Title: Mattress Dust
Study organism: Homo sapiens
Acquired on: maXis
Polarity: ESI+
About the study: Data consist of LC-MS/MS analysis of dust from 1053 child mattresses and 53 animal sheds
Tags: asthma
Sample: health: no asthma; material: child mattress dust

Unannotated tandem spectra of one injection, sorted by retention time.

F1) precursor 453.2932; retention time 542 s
m/z 102.0666:2, 133.0859:3, 144.0749:2, 177.1140:4, 337.3105:3, 377.2124:3, 428.7679:3, 450.7794:3, 451.2803:3, 453.2932:100

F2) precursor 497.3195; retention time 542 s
m/z 133.0865:11, 144.0783:6, 166.0898:6, 177.1118:7, 283.2626:6, 333.1898:6, 427.2082:6, 497.3198:100

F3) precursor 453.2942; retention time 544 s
m/z 133.0860:4, 144.0768:2, 177.1106:3, 289.1592:2, 333.1911:2, 337.3144:2, 450.2809:4, 450.7872:4, 451.2869:3, 453.2946:100

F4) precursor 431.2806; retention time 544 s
m/z 283.2638:8, 311.2945:100, 312.2983:22, 428.2722:4, 428.7722:3, 429.3168:15, 431.2811:26

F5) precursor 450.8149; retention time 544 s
m/z 133.0875:53, 177.1116:95, 233.0720:73, 277.0965:53, 333.1887:100, 377.2118:61, 428.2661:69

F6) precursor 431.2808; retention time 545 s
m/z 189.0427:3, 283.2601:10, 311.2945:100, 312.2990:39, 313.3014:4, 428.2716:5, 428.7738:6, 429.2036:4, 429.3186:10, 431.2810:26

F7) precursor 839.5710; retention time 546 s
m/z 283.2609:4, 839.5711:100

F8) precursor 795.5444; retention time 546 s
m/z 795.1301:1, 795.5453:100

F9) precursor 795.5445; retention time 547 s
m/z 133.0865:1, 177.1152:1, 406.2596:1, 795.5432:100

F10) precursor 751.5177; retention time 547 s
m/z 751.3946:1, 751.5182:100

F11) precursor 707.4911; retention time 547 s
m/z 707.4906:100

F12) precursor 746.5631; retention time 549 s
m/z 133.0866:100, 175.0980:8, 177.1135:47, 178.1165:10, 183.2101:18, 221.1394:11, 265.1649:8, 547.3419:7, 729.5458:12, 746.5566:23

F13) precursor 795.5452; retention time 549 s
m/z 283.2585:5, 795.5430:100

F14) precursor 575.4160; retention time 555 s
m/z 575.4162:100

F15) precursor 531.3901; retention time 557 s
m/z 531.3229:1, 531.3906:100

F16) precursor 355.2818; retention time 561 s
m/z 282.2776:29, 355.2814:100

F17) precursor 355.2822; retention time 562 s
m/z 282.2780:10, 355.2823:100

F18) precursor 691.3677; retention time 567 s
m/z 571.4224:11, 691.3672:100

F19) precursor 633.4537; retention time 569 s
m/z 633.4540:100

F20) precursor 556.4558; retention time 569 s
m/z 201.1123:73, 202.1153:10, 311.2945:100, 312.2961:22, 556.4542:29

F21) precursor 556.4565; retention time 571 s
m/z 201.1124:82, 202.1166:15, 283.2631:5, 311.2941:100, 312.2984:26, 556.4529:42

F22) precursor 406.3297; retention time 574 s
m/z 149.0210:9, 311.2956:5, 406.3282:100

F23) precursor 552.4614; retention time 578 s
m/z 199.1325:80, 200.1387:13, 289.1654:5, 309.2787:100, 310.2812:22, 311.2840:9, 552.4609:39

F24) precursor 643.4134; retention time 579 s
m/z 133.0876:8, 144.0790:4, 166.0868:4, 177.1116:10, 221.1373:4, 289.1666:4, 333.1829:5, 377.2173:5, 640.4147:5, 643.4113:100

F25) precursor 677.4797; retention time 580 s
m/z 350.2598:3, 643.4054:3, 643.9010:2, 675.4556:2, 677.4813:100

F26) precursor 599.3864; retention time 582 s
m/z 117.0921:4, 133.0864:6, 144.0768:4, 166.0882:3, 177.1118:2, 333.1879:3, 375.1853:2, 421.2485:3, 597.2719:2, 599.3873:100

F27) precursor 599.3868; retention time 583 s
m/z 133.0858:6, 144.0781:7, 166.0898:5, 177.1162:4, 188.0982:3, 221.1385:3, 333.1892:5, 377.2185:6, 463.2529:3, 599.3875:100

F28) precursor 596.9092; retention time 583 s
m/z 133.0841:73, 144.0760:100, 166.0894:64, 177.1120:94, 201.1160:41, 375.1991:46, 377.2191:44

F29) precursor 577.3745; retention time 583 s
m/z 133.0866:6, 144.0772:3, 166.0921:4, 177.1152:6, 289.1663:2, 333.1858:4, 377.2126:3, 427.3111:2, 575.4060:4, 577.3738:100

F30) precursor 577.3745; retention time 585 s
m/z 133.0856:4, 144.0782:5, 166.0908:4, 177.1090:3, 333.1871:3, 421.2462:3, 457.3178:2, 569.3070:3, 575.4138:5, 577.3731:100

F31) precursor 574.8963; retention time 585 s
m/z 133.0871:44, 144.0761:61, 166.0871:62, 177.1124:50, 215.1246:37, 312.3014:25, 333.1876:66, 377.2126:33, 573.3950:100

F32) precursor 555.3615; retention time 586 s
m/z 133.0848:3, 144.0781:4, 166.0902:5, 177.1125:4, 188.1038:2, 199.1345:2, 333.1924:3, 377.2135:3, 552.3483:3, 555.3607:100

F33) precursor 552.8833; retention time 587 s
m/z 102.0684:41, 133.0862:100, 144.0772:53, 177.1134:63, 199.1346:35, 283.2626:53, 333.1871:72, 377.2071:48, 419.2264:38, 471.3257:32

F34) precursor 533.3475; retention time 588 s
m/z 133.0874:4, 144.0763:4, 177.1130:5, 221.1332:2, 333.1832:4, 377.2150:4, 421.2502:2, 482.2705:2, 531.3859:3, 533.3471:100

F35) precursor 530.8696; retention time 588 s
m/z 133.0867:77, 144.0780:79, 166.0916:39, 177.1112:100, 289.1626:31, 333.1889:61, 377.2126:69, 421.2418:34, 481.2494:30, 529.3693:49

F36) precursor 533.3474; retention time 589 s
m/z 133.0871:4, 144.0760:3, 166.0892:3, 177.1127:3, 211.2420:3, 377.2122:3, 481.2643:2, 525.2825:3, 531.3881:3, 533.3461:100

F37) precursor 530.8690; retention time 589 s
m/z 133.0860:96, 144.0774:100, 166.0926:66, 177.1115:72, 333.1831:71, 377.2119:40, 463.2418:39, 525.2891:62, 529.3197:54, 529.3670:61

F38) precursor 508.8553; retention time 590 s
m/z 133.0856:100, 144.0768:47, 177.1113:75, 221.1432:33, 289.1611:41, 333.1875:42, 377.2119:44, 421.2444:30, 427.3054:28, 481.2606:26

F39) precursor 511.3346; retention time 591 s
m/z 133.0851:6, 144.0770:5, 166.0911:2, 177.1107:4, 221.1397:3, 289.1634:4, 377.2147:4, 397.2708:4, 508.3290:2, 511.3336:100

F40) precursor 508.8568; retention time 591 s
m/z 133.0881:100, 144.0771:94, 166.0910:48, 177.1123:90, 289.1639:50, 333.1894:58, 377.2134:40, 421.2435:28, 443.2893:30, 481.2552:26

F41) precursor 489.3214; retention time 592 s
m/z 133.0897:4, 144.0765:3, 177.1123:4, 333.1870:2, 377.2112:6, 421.2393:2, 481.2581:2, 486.8080:4, 487.3611:4, 489.3212:100

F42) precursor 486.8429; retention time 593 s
m/z 133.0861:78, 144.0789:86, 177.1119:100, 188.1062:45, 289.1622:55, 333.1852:58, 377.2169:75, 419.2240:50, 471.3282:34, 481.2620:97

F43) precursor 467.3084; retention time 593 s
m/z 133.0874:3, 144.0743:2, 177.1140:3, 289.1677:2, 333.1902:3, 378.2256:2, 464.3696:4, 464.7999:3, 465.3736:3, 467.3080:100

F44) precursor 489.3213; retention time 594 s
m/z 133.0831:5, 144.0770:4, 166.0905:5, 177.1121:9, 333.1837:6, 437.2468:4, 482.2665:4, 486.3210:4, 487.3598:10, 489.3216:100

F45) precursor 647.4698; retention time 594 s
m/z 647.4694:100

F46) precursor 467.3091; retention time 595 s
m/z 377.2116:5, 421.2362:6, 464.3683:6, 465.3694:5, 467.3083:100

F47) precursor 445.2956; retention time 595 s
m/z 239.0935:17, 308.2921:12, 443.3304:25, 445.2940:100

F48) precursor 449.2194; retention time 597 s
m/z 449.2201:100

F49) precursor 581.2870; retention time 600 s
m/z 135.0447:74, 161.0949:8, 199.1321:7, 225.0905:12, 291.0974:33, 292.0996:8, 311.2957:14, 313.1769:15, 317.1524:9, 581.2865:100

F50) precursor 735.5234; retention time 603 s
m/z 735.5209:100

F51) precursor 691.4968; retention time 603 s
m/z 133.0889:1, 691.4965:100

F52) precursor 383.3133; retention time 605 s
m/z 310.3104:52, 338.3777:14, 350.3759:3, 368.3888:26, 383.3128:100

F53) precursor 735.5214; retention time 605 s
m/z 735.5194:100

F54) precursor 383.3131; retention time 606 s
m/z 310.3111:13, 324.3654:4, 338.3764:9, 350.3772:5, 368.3867:22, 369.3976:6, 383.3141:100

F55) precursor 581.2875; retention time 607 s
m/z 133.0864:13, 135.0430:5, 227.1672:9, 311.2963:7, 581.2892:100

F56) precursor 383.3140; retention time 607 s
m/z 310.3082:7, 324.3594:3, 338.3770:7, 350.3812:6, 368.3906:16, 383.3143:100

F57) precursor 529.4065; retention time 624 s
m/z 529.4061:100

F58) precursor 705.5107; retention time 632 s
m/z 705.5089:100

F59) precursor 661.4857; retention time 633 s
m/z 661.4857:100

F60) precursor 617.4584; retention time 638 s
m/z 161.0943:8, 614.4490:5, 617.4576:100
